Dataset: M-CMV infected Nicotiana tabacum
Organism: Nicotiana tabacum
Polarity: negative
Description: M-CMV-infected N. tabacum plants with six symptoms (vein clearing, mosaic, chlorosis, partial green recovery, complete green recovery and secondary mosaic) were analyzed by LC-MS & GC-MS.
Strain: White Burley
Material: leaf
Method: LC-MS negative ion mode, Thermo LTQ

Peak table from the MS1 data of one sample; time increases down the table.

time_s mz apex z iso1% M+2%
222 720.5 2.7e3 1 38 -
222 603.1 2.5e3 - - -
222 837.5 2.4e3 1 40 -
222 491.4 1.9e3 - - -
222 388.3 7.1e2 - - -
222 742.4 1.2e3 - - -
222 350.3 1.1e3 - - -
223 375.2 1.9e3 - - -
223 649.2 8.4e2 - - -
223 488.5 1.4e3 - - -
223 481.3 1.3e3 - - -
223 681.9 8.6e2 - - -
223 650.2 8.5e2 - - -
223 402.5 7.5e2 - - -
224 819.5 1.8e3 - - -
224 334.6 1.2e3 - - -
224 278.4 7.6e2 - - -
224 509.3 2.3e3 1 25 -
224 463.4 1.4e3 - - -
224 885.5 1.2e3 - - -
224 272.4 1.1e3 - - -
224 425.2 8.1e2 - - -
224 266.3 7.9e2 - - -
224 391.0 7.8e2 - - -
225 267.0 2.1e3 - - -
225 339.2 1.9e3 - - -
225 298.5 1.1e3 - - -
225 268.1 1.0e3 - - -
225 386.6 9.6e2 - - -
225 236.6 9.2e2 - - -
225 206.2 8.4e2 - - -
225 938.1 7.3e2 - - -
225 96.2 1.7e3 - - -
225 405.2 1.6e3 1 44 -
225 396.0 1.2e3 - - -
225 282.5 1.2e3 - - -
225 371.1 1.1e3 - - -
226 803.4 5.6e3 1 51 -
226 221.0 5.5e3 - - -
226 418.5 9.0e2 - - -
226 475.4 8.2e2 - - -
226 304.9 7.7e2 - - -
226 243.1 5.6e3 - - -
226 253.2 3.4e3 - - -
226 437.3 1.3e3 - - -
226 317.4 9.4e2 - - -
226 515.8 7.5e2 - - -
226 647.4 7.0e2 - - -
227 516.8 4.1e3 1 54 19
227 321.2 3.6e3 - - -
227 938.3 3.6e3 1 58 -
227 290.9 1.5e3 - - -
227 434.8 9.4e2 - - -
227 337.2 8.8e2 - - -
227 307.1 8.0e2 - - -
227 433.1 7.0e2 - - -
227 424.2 1.5e3 - - -
227 316.2 1.2e3 - - -
227 809.4 9.8e2 1 56 -
227 593.4 9.0e2 - - -
227 609.5 8.2e2 1 47 -
227 426.2 8.0e2 - - -
228 587.4 6.3e3 1 39 13
228 293.3 4.0e3 1 18 -
228 576.5 2.2e3 1 25 -
228 387.2 1.9e3 - - -
228 195.1 1.6e3 - - -
228 373.0 1.4e3 - - -
228 428.4 1.3e3 - - -
228 645.3 1.1e3 - - -
228 461.3 1.0e3 - - -
228 617.3 1.0e3 1 58 -
228 416.4 9.4e2 - - -
228 632.6 7.3e2 - - -
228 397.0 7.2e2 - - -
228 289.2 3.8e3 1 23 -
228 444.3 3.6e3 1 27 -
228 178.2 1.9e3 - - -
228 983.1 1.2e3 - - -
228 852.5 1.2e3 - - -
228 367.2 1.1e3 - - -
228 217.0 1.1e3 - - -
228 535.2 9.7e2 - - -
228 347.1 9.1e2 - - -
228 533.3 8.5e2 - - -
228 821.2 6.5e3 1 53 20
228 820.4 2.4e3 - - -
228 453.4 2.2e3 1 42 -
228 313.2 1.9e3 - - -
228 805.4 1.3e3 1 41 -
228 237.0 1.3e3 - - -
229 803.4 4.7e3 - - -
229 162.0 2.7e3 - - -
229 819.3 2.6e3 - - -
229 443.2 1.6e3 - - -
229 475.4 1.6e3 1 46 -
229 487.2 1.3e3 - - -
229 404.3 8.6e2 - - -
229 439.1 3.4e3 - - -
229 401.9 2.8e3 - - -
229 441.1 1.9e3 - - -
229 319.4 1.6e3 - - -
229 417.2 1.6e3 - - -
229 320.4 9.7e2 - - -
229 825.2 8.5e2 - - -
230 329.2 3.1e3 1 20 -
230 879.1 2.1e3 1 68 -
230 485.1 7.2e2 - - -
230 673.4 7.1e2 - - -
230 339.2 3.3e3 - - -
231 350.8 7.7e2 - - -
231 357.2 5.1e3 1 17 -
231 636.4 1.5e3 1 35 -
231 257.2 1.4e3 - - -
231 519.4 1.1e3 - - -
231 434.5 9.2e2 - - -
231 432.3 9.0e2 - - -
231 793.5 8.3e2 - - -
231 431.3 8.0e2 - - -
231 701.5 7.8e2 - - -
231 529.1 7.5e2 - - -
232 391.2 1.9e3 1 42 -
232 368.4 1.6e3 - - -
232 412.8 1.5e3 - - -
232 446.5 1.2e3 - - -
232 488.4 1.1e3 - - -
232 515.3 8.8e2 - - -
232 514.5 8.4e2 - - -
232 513.3 7.7e2 - - -
232 527.3 7.1e2 - - -
232 579.5 7.1e2 - - -
232 453.3 2.8e3 - - -
232 301.2 2.4e3 - - -
232 343.3 1.8e3 1 32 -
232 487.2 1.5e3 - - -
232 444.5 1.3e3 - - -
232 331.0 9.0e2 - - -
233 821.3 4.0e3 1 51 -
233 285.2 2.9e3 - - -
233 429.3 2.1e3 1 41 -
233 355.2 1.5e3 - - -
233 997.2 8.1e2 - - -
233 160.3 1.9e3 - - -
233 519.0 1.8e3 - - -
233 226.3 1.2e3 - - -
233 869.4 1.0e3 - - -
233 587.5 1.0e3 - - -
233 521.2 7.9e2 - - -
233 609.2 7.3e2 - - -
234 449.2 4.1e3 1 24 -
234 468.4 4.1e3 1 28 -
234 485.4 2.6e3 - - -
234 827.5 2.1e3 - - -
234 486.6 1.5e3 - - -
234 849.3 1.3e3 1 44 -
234 312.2 7.2e2 - - -
234 315.2 2.5e3 - - -
234 372.9 9.7e2 - - -
234 597.3 7.1e2 - - -
235 250.9 2.4e3 - - -
235 437.3 1.1e3 - - -
235 411.0 1.1e3 - - -
235 660.4 9.9e2 - - -
235 356.5 8.3e2 - - -
235 733.2 3.0e3 - - -
235 297.2 2.3e3 - - -
235 222.2 1.4e3 - - -
235 258.4 8.7e2 - - -
235 658.8 8.3e2 - - -
235 361.2 7.9e2 - - -
236 445.3 5.0e3 1 22 -
236 277.2 4.3e3 1 27 -
236 272.6 1.3e3 - - -
236 467.3 1.1e3 - - -
236 433.1 8.8e2 - - -
236 555.8 7.0e2 - - -
236 144.1 3.0e3 - - -
236 193.0 2.8e3 - - -
236 388.7 1.0e3 - - -
236 519.2 1.0e3 - - -
236 258.9 9.9e2 - - -
237 249.1 2.2e3 - - -
237 350.5 1.1e3 - - -
237 340.2 8.3e2 - - -
237 389.5 8.1e2 - - -
237 679.4 7.2e2 - - -
237 527.0 7.1e2 - - -
237 424.8 6.6e3 - - -
237 201.1 5.1e3 1 23 -
237 803.3 4.4e3 1 47 -
237 468.6 3.0e3 - - -
237 221.1 1.9e3 - - -
237 598.5 1.1e3 1 55 -
237 481.2 1.1e3 - - -
237 342.3 9.6e2 - - -
237 820.4 8.9e2 - - -
237 535.3 7.1e2 - - -
238 393.2 1.0e3 - - -
238 653.3 1.0e3 - - -
238 663.6 7.6e2 - - -
